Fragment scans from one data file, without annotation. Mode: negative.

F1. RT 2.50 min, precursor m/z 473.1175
```text
473.1180 1.000
```

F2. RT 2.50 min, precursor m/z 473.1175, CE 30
```text
392.0891 1.000
284.0316 0.361
```

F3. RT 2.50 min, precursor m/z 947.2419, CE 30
```text
96.8580 1.000
72.3336 0.560
```

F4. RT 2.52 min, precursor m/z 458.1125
```text
458.1128 1.000
```

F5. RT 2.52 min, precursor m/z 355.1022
```text
355.1026 1.000
```

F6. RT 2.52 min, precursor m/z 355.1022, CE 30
```text
175.0364 1.000
```

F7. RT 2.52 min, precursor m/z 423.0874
```text
423.0881 1.000
```

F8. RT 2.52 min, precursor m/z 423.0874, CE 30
```text
355.1001 1.000
```

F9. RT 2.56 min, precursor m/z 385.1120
```text
385.1122 1.000
```

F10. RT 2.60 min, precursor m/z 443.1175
```text
443.1180 1.000
371.0968 0.032
372.1002 0.007
```

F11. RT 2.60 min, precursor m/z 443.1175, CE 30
```text
267.0685 1.000
443.1156 0.807
```

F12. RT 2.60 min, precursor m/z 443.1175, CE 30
```text
267.0709 1.000
```

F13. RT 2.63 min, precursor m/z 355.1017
```text
355.1019 1.000
```

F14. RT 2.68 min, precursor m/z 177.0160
```text
177.0161 1.000
133.0260 0.359
143.0220 0.051
141.0183 0.035
144.0180 0.030
137.0218 0.028
134.0298 0.028
```

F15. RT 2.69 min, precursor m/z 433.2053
```text
433.2060 1.000
```

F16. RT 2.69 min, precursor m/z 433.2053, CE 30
```text
72.3447 1.000
96.8636 0.913
96.8568 0.876
```

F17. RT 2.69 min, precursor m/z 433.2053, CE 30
```text
96.8608 1.000
72.5574 0.498
```

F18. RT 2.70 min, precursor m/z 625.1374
```text
625.1387 1.000
```

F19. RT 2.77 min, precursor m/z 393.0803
```text
393.0806 1.000
```

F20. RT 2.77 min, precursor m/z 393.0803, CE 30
```text
72.6130 1.000
300.0239 0.665
96.8572 0.652
```

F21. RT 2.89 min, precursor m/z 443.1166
```text
443.1167 1.000
371.0959 0.114
372.0991 0.018
```

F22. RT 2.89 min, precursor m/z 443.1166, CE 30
```text
96.8591 1.000
72.1633 0.516
```

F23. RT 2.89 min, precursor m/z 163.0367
```text
163.0368 1.000
```

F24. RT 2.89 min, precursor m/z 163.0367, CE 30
```text
119.0473 1.000
163.0365 0.095
118.9896 0.059
142.9902 0.041
92.9931 0.035
```

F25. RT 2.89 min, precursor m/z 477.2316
```text
477.2318 1.000
163.0368 0.714
459.2213 0.176
164.0399 0.057
460.2242 0.037
167.0329 0.034
```

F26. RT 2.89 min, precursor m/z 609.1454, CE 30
```text
284.0324 1.000
```

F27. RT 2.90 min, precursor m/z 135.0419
```text
135.0420 1.000
```

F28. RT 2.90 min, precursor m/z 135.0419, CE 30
```text
135.0423 1.000
93.0318 0.348
108.0187 0.088
```

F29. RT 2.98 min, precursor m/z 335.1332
```text
335.1335 1.000
293.1221 0.019
289.1267 0.013
```

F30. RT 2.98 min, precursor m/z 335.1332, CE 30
```text
96.8631 1.000
96.8560 0.519
```

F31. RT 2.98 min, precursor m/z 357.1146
```text
335.1335 1.000
336.1359 0.118
357.1147 0.049
```

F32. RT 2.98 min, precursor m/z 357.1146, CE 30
```text
96.8584 1.000
126.9980 0.271
```

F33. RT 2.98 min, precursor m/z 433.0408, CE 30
```text
96.8572 1.000
116.9258 0.904
72.5382 0.586
```

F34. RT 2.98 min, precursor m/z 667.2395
```text
335.1335 1.000
336.1359 0.118
433.0414 0.075
667.2398 0.060
401.1035 0.050
```

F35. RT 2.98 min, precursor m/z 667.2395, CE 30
```text
96.8623 1.000
72.6891 0.653
```

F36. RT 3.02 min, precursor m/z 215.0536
```text
215.0536 1.000
211.0580 0.037
```

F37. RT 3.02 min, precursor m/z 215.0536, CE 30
```text
99.0424 1.000
71.0115 0.851
115.0010 0.188
```

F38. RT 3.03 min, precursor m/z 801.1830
```text
801.1849 1.000
279.0487 0.047
280.0528 0.005
```

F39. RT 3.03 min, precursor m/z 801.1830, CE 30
```text
300.0262 1.000
```

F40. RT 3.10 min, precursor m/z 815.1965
```text
463.2531 1.000
815.1978 0.900
464.2550 0.192
465.2578 0.043
```

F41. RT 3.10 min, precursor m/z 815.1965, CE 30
```text
96.8609 1.000
72.3673 0.401
```

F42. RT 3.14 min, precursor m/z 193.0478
```text
193.0479 1.000
```

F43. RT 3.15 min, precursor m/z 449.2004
```text
449.2004 1.000
405.1731 0.133
406.1765 0.024
```

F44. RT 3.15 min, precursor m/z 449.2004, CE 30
```text
287.1472 1.000
```

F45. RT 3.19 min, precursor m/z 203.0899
```text
203.0900 1.000
```

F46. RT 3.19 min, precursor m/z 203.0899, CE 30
```text
87.0062 1.000
203.0896 0.327
113.0943 0.171
141.0892 0.095
115.0736 0.042
```

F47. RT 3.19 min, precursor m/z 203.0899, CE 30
```text
87.0060 1.000
203.0896 0.431
113.0941 0.145
```

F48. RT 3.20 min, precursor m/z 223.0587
```text
223.0588 1.000
```

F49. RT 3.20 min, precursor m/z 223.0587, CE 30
```text
149.0214 1.000
164.0448 0.854
208.0350 0.493
223.0589 0.324
193.0116 0.170
179.0687 0.097
152.0081 0.080
121.0267 0.069
163.0373 0.068
147.0423 0.066
```

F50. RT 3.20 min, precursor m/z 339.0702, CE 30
```text
223.0585 1.000
164.0446 0.346
149.0215 0.184
96.8596 0.181
71.0112 0.120
```

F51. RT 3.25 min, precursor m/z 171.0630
```text
171.0630 1.000
```

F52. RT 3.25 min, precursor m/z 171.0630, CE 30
```text
127.0732 1.000
171.0635 0.127
104.9928 0.076
```

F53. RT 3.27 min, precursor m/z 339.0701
```text
339.0702 1.000
```

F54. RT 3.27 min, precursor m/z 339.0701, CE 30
```text
223.0584 1.000
133.0110 0.685
164.0445 0.497
149.0215 0.288
```

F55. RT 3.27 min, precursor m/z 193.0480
```text
193.0481 1.000
```

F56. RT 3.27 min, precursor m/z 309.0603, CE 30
```text
193.0474 1.000
133.0114 0.804
134.0347 0.556
115.0008 0.274
96.8628 0.182
```

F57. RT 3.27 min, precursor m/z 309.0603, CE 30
```text
193.0483 1.000
134.0340 0.348
96.8593 0.217
```

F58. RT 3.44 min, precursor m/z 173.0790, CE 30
```text
131.0684 1.000
59.0118 0.517
85.0632 0.121
113.0578 0.096
```

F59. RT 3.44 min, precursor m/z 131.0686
```text
131.0687 1.000
```

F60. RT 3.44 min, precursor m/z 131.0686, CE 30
```text
85.0632 1.000
131.0684 0.369
```

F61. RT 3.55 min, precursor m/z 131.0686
```text
131.0687 1.000
```

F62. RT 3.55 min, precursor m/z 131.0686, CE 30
```text
85.0631 1.000
131.0682 0.406
69.0322 0.074
96.8616 0.061
```

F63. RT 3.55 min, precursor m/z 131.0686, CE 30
```text
85.0630 1.000
```

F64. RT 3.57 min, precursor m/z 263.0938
```text
263.0939 1.000
```

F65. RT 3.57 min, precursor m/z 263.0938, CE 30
```text
133.0661 1.000
221.0822 0.182
```

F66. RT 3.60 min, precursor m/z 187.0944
```text
187.0946 1.000
```

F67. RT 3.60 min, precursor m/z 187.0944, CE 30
```text
125.0939 1.000
187.0949 0.434
97.0631 0.114
```

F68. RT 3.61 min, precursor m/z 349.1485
```text
349.1487 1.000
```

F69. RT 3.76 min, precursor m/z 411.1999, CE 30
```text
59.0116 1.000
```

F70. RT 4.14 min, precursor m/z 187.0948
```text
145.0842 1.000
187.0950 0.723
146.0873 0.050
```

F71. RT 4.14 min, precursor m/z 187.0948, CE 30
```text
145.0840 1.000
59.0118 0.533
127.0733 0.157
99.0787 0.122
```

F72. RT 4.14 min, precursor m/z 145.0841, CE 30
```text
99.0786 1.000
145.0840 0.453
115.9179 0.419
100.9308 0.071
```

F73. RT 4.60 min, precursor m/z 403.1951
```text
403.1956 1.000
```

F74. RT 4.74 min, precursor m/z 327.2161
```text
327.2163 1.000
```

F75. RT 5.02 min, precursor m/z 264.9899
```text
264.9903 1.000
218.9866 0.282
238.9927 0.282
240.9886 0.155
260.9955 0.119
258.9992 0.080
255.0049 0.079
262.9925 0.070
205.0065 0.062
220.9816 0.060
```

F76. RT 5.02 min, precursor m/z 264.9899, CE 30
```text
112.9829 1.000
68.9934 0.578
```

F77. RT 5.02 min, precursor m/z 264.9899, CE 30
```text
112.9830 1.000
96.8612 0.606
```

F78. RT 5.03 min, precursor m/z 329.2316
```text
329.2318 1.000
```

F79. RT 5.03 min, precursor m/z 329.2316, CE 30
```text
329.2300 1.000
96.8593 0.401
211.1319 0.385
```

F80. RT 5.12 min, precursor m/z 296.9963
```text
296.9962 1.000
287.0111 0.168
291.0059 0.104
289.0086 0.081
293.0032 0.069
294.9997 0.065
285.0153 0.064
283.0185 0.042
281.0212 0.035
```

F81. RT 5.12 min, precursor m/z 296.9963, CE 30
```text
112.9826 1.000
68.9934 0.531
```

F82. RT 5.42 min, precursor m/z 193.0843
```text
193.0845 1.000
```

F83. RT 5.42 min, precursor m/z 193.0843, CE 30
```text
193.0843 1.000
90.9309 0.036
```

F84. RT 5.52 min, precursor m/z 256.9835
```text
256.9836 1.000
246.9979 0.092
241.0083 0.068
245.0015 0.059
250.9933 0.049
252.9886 0.037
248.9977 0.037
243.0045 0.031
239.0130 0.026
237.0145 0.021
```

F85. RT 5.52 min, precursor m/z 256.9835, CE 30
```text
236.9763 1.000
92.9927 0.867
208.9815 0.634
140.9932 0.305
```

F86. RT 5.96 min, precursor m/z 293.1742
```text
293.1744 1.000
```

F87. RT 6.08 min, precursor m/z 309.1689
```text
309.1692 1.000
```

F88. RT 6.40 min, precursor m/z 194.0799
```text
194.0800 1.000
```

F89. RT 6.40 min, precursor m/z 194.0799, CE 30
```text
194.0797 1.000
179.0553 0.018
```

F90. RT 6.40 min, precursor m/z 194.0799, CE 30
```text
194.0796 1.000
179.0557 0.019
```

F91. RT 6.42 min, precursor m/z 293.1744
```text
293.1747 1.000
```

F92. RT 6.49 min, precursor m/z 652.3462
```text
652.3480 1.000
```

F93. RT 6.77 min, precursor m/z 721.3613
```text
721.3625 1.000
```

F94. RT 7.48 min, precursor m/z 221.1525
```text
221.1525 1.000
```

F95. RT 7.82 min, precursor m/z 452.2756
```text
452.2756 1.000
```

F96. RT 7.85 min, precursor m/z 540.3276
```text
540.3276 1.000
```

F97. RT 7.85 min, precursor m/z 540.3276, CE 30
```text
255.2309 1.000
```

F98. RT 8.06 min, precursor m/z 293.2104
```text
293.2105 1.000
250.1426 0.308
251.1465 0.045
```

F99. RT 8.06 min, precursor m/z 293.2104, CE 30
```text
293.2104 1.000
```

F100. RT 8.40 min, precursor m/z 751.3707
```text
751.3720 1.000
```

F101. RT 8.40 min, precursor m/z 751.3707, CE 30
```text
96.8580 1.000
96.8647 0.252
```

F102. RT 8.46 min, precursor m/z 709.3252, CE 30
```text
96.8611 1.000
115.0738 0.332
```

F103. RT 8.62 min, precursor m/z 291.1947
```text
291.1948 1.000
```

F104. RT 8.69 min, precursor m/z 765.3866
```text
765.3885 1.000
761.3931 0.017
```

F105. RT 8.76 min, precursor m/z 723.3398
```text
723.3406 1.000
691.3118 0.114
692.3146 0.041
693.3124 0.009
```

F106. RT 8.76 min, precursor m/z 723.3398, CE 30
```text
115.0732 1.000
```

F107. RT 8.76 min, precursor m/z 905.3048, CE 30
```text
96.8573 1.000
96.8643 0.524
116.9257 0.330
```

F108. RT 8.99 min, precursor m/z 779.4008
```text
779.4025 1.000
775.4047 0.102
776.4090 0.045
777.4028 0.013
```

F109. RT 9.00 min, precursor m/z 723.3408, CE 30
```text
115.0740 1.000
```

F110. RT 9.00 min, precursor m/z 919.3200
```text
821.4177 1.000
723.3429 0.718
822.4160 0.333
724.3429 0.208
919.3219 0.165
779.4005 0.124
775.4047 0.112
823.4151 0.089
819.3954 0.076
725.3437 0.052
```

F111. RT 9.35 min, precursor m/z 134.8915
```text
134.8915 1.000
132.8970 0.038
```

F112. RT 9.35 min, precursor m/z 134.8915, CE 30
```text
134.8916 1.000
96.8594 0.046
```

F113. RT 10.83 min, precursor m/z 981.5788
```text
981.5816 1.000
```

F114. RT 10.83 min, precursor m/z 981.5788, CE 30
```text
277.2146 1.000
96.8591 0.712
```

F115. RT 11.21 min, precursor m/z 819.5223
```text
819.5247 1.000
816.5201 0.017
817.5209 0.011
```

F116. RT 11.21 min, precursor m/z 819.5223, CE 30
```text
277.2155 1.000
```
